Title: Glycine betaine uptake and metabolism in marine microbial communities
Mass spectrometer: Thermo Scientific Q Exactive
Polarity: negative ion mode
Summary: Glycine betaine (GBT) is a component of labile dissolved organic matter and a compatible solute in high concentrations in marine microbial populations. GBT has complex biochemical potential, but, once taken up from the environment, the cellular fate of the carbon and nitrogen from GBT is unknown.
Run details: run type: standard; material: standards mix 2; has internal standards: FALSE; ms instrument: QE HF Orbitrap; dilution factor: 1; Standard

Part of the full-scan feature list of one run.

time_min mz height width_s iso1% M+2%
12.03 114.0185 1.3e5 13 - -
12.03 116.6934 1.1e5 8 - -
12.05 139.0003 3.5e5 11 - -
12.05 788.9324 1.7e5 10 - -
12.05 148.9611 1.3e5 11 - -
12.06 111.0553 1.7e5 15 - -
12.06 278.5287 1.7e5 10 - -
12.06 103.0025 1.3e5 19 - -
12.06 196.9913 1.2e5 9 - -
12.08 129.0184 1.1e5 8 - -
12.09 181.0138 2.1e5 10 - -
12.11 116.9334 1.4e5 17 - -
12.11 105.9348 1.1e5 14 - -
12.13 138.0189 1.7e5 30 - -
12.17 60.8694 6.1e5 5 - -
12.17 130.0400 2.7e5 11 - -
12.19 60.9793 5.0e5 7 - -
12.21 80.9156 8.7e4 10 - -
12.22 111.0552 1.1e5 5 - -
12.24 60.8695 6.0e5 7 - -
12.24 61.0269 3.2e5 21 - -
12.24 61.0047 1.6e5 6 - -
12.25 303.0355 2.8e5 12 - -
12.25 61.0359 2.8e5 27 - -
12.25 88.0028 2.4e5 59 - -
12.25 608.0797 2.0e5 9 - -
12.25 560.8761 1.2e5 8 - -
12.27 628.0539 2.0e5 9 - -
12.27 193.0714 1.6e5 11 - -
12.27 267.0481 1.5e5 13 - -
12.27 61.0367 1.4e5 7 - -
12.27 171.1383 1.2e5 12 - -
12.33 60.8695 7.4e5 7 - -
12.35 68.0130 3.5e5 15 - -
12.35 122.0349 2.7e5 14 - -
12.35 150.0664 2.3e5 7 - -
12.35 227.8912 1.9e5 15 - -
12.35 114.0185 1.6e5 23 - -
12.35 97.0396 1.6e5 9 - -
12.35 116.9333 1.1e5 12 - -
12.36 92.0494 1.7e5 131 - -
12.38 78.9579 1.7e5 23 - -
12.39 60.8695 8.2e5 9 - -
12.39 112.9981 1.7e5 63 - -
12.41 61.0164 9.4e5 9 - -
12.41 121.0284 7.5e5 13 - -
12.41 112.9845 1.9e5 46 - -
12.43 93.0334 3.5e5 16 - -
12.44 168.9900 2.3e5 15 - -
12.44 132.9833 1.9e5 29 - -
12.44 156.9423 1.5e5 26 - -
12.44 238.9485 1.3e5 7 - -
12.46 61.0013 7.0e5 13 - -
12.46 103.0025 3.5e5 17 - -
12.46 105.0447 3.1e5 13 - -
12.46 159.0668 2.3e5 6 - -
12.46 107.0240 1.8e5 10 - -
12.47 60.9730 1.8e5 8 - -
12.49 100.0393 1.4e5 23 - -
12.51 227.8912 1.6e5 7 - -
12.51 141.0005 7.8e4 9 - -
12.52 61.0269 3.1e5 13 - -
12.52 148.9610 1.5e5 24 - -
12.52 138.0187 1.3e5 17 - -
12.52 199.1699 9.3e4 7 - -
12.54 61.0169 9.5e5 11 - -
12.54 180.9575 2.2e5 19 - -
12.54 145.9851 1.6e5 14 - -
12.54 171.1383 1.1e5 8 - -
12.54 162.9593 1.0e5 14 - -
12.55 76.9902 2.5e5 17 - -
12.55 75.9934 2.1e5 198 - -
12.57 243.0487 1.6e5 17 - -
12.57 96.9763 1.5e5 23 - -
12.58 161.0448 4.9e5 26 - -
12.58 179.0557 1.4e5 29 - -
12.58 113.0234 9.7e4 9 - -
12.60 291.1089 6.5e5 7 - -
12.60 339.9044 3.3e5 13 - -
12.60 221.0664 2.3e5 21 - -
12.60 116.9333 9.4e4 7 - -
12.62 105.9348 1.2e5 23 - -
12.63 115.0026 1.5e5 29 - -
12.63 560.8756 1.2e5 9 - -
12.65 232.8948 1.5e5 6 - -
12.65 195.0506 1.4e5 7 - -
12.66 404.1048 4.0e5 9 - -
12.68 115.0754 5.0e5 217 - -
12.69 230.8968 1.3e5 8 - -
12.71 65.0134 3.2e5 6 - -
12.71 111.0553 2.7e5 10 - -
12.71 529.0636 1.9e5 6 - -
12.71 110.0349 1.9e5 8 - -
12.71 97.0396 1.6e5 8 - -
12.72 363.0789 1.2e5 6 - -
12.74 89.0232 1.4e5 48 - -
12.74 173.0825 1.1e5 8 - -
12.76 80.9640 9.9e5 31 - -
12.76 61.0020 5.0e5 13 - -
12.76 118.0400 4.9e5 5 - -
12.76 130.0401 4.2e5 5 - -
12.76 71.0126 3.3e5 16 - -
12.76 87.0076 2.6e5 18 - -
12.76 60.9570 2.2e5 27 - -
12.76 144.0557 1.8e5 8 - -
12.76 226.9271 1.8e5 6 - -
12.76 187.9461 1.6e5 10 - -
12.77 114.9252 2.9e5 12 - -
12.77 61.0077 1.8e5 18 - -
12.77 237.1244 1.4e5 54 - -
12.79 60.8696 7.1e5 6 - -
12.79 112.9845 1.7e5 27 - -
12.79 72.0079 1.5e5 36 - -
12.80 121.0509 5.0e5 8 - -
12.80 190.9397 3.4e5 10 - -
12.80 225.0892 1.6e5 10 - -
12.82 221.0600 8.6e5 16 - -
12.82 229.0117 5.2e5 18 - -
12.82 72.9919 1.5e5 34 - -
12.82 199.1699 1.1e5 9 - -
12.86 210.0591 2.4e5 30 - -
12.86 404.1047 1.8e5 12 - -
12.86 227.8845 1.4e5 7 - -
12.88 120.0556 5.5e5 17 - -
12.88 147.0667 2.1e5 16 - -
12.88 171.1383 1.5e5 31 - -
12.88 200.9860 1.4e5 5 - -
12.89 128.0343 1.4e5 15 - -
12.92 60.8696 6.9e5 9 - -
12.92 60.9676 2.1e5 6 - -
12.92 111.0553 2.1e5 14 - -
12.94 60.9826 6.8e5 6 - -
12.97 145.0510 9.6e5 17 - -
12.97 92.0242 9.0e5 4 - -
12.97 136.0506 7.9e5 8 - -
12.97 68.0130 7.5e5 6 - -
12.97 148.0507 7.1e5 9 - -
12.97 131.0353 6.6e5 9 - -
12.97 122.0349 6.6e5 8 - -
12.97 82.0398 5.6e5 7 - -
12.97 108.0192 5.4e5 11 - -
12.97 159.0668 4.8e5 8 - -
12.97 157.0512 4.6e5 10 - -
12.97 133.0510 4.5e5 14 - -
12.97 105.0447 4.4e5 35 - -
12.97 175.0618 4.3e5 29 - -
12.97 107.0240 4.1e5 6 - -
12.97 93.0082 3.8e5 11 - -
12.97 339.9045 3.8e5 28 - -
12.97 95.0239 3.8e5 14 - -
12.97 150.0664 3.7e5 12 - -
12.97 186.0780 3.2e5 14 - -
12.97 110.0348 3.1e5 4 - -
12.97 162.0665 2.7e5 25 - -
12.97 124.0506 2.7e5 14 - -
12.97 121.0397 2.7e5 14 - -
12.97 177.0775 2.5e5 13 - -
12.97 138.0663 2.2e5 17 - -
12.97 144.0558 2.2e5 7 - -
12.97 202.0731 2.2e5 14 - -
12.97 173.0824 2.1e5 12 - -
12.97 189.0776 2.0e5 16 - -
12.97 198.0781 2.0e5 31 - -
12.97 125.0346 1.9e5 12 - -
12.97 160.0509 1.8e5 13 - -
12.97 80.0105 1.7e5 66 - -
12.97 137.0347 1.7e5 23 - -
12.97 135.0555 1.1e5 13 - -
12.99 72.9919 1.2e5 7 - -
12.99 138.0187 1.1e5 20 - -
12.99 199.1701 9.9e4 7 - -
13.00 61.9983 2.5e5 9 - -
13.00 61.0092 1.9e5 9 - -
13.00 114.0185 1.9e5 35 - -
13.00 246.9299 1.6e5 7 - -
13.02 195.0506 1.1e5 20 - -
13.03 82.0286 5.7e5 4 - -
13.03 163.0617 5.6e5 7 - -
13.03 65.9972 3.2e5 10 - -
13.03 194.9054 1.9e5 8 - -
13.03 141.0005 1.0e5 11 - -
13.03 119.0241 9.8e4 7 - -
13.03 80.9156 9.3e4 7 - -
13.06 61.0174 7.9e5 16 - -
13.06 116.9275 5.1e5 45 - -
13.06 111.0189 1.5e5 12 - -
13.06 216.0888 1.5e5 14 - -
13.08 282.0205 6.2e5 11 - -
13.08 171.0669 3.7e5 11 - -
13.08 205.1594 2.2e5 17 - -
13.09 168.9806 1.7e5 7 - -
13.11 114.9351 1.9e5 39 - -
13.14 227.8896 2.0e5 16 - -
13.14 282.5222 1.2e5 9 - -
13.14 346.0561 1.1e5 21 - -
13.16 61.1145 8.0e5 42 - -
13.16 426.0226 2.2e5 25 - -
13.16 105.9348 1.2e5 8 - -
13.16 172.9572 9.9e4 8 - -
13.17 293.1762 1.2e5 8 - -
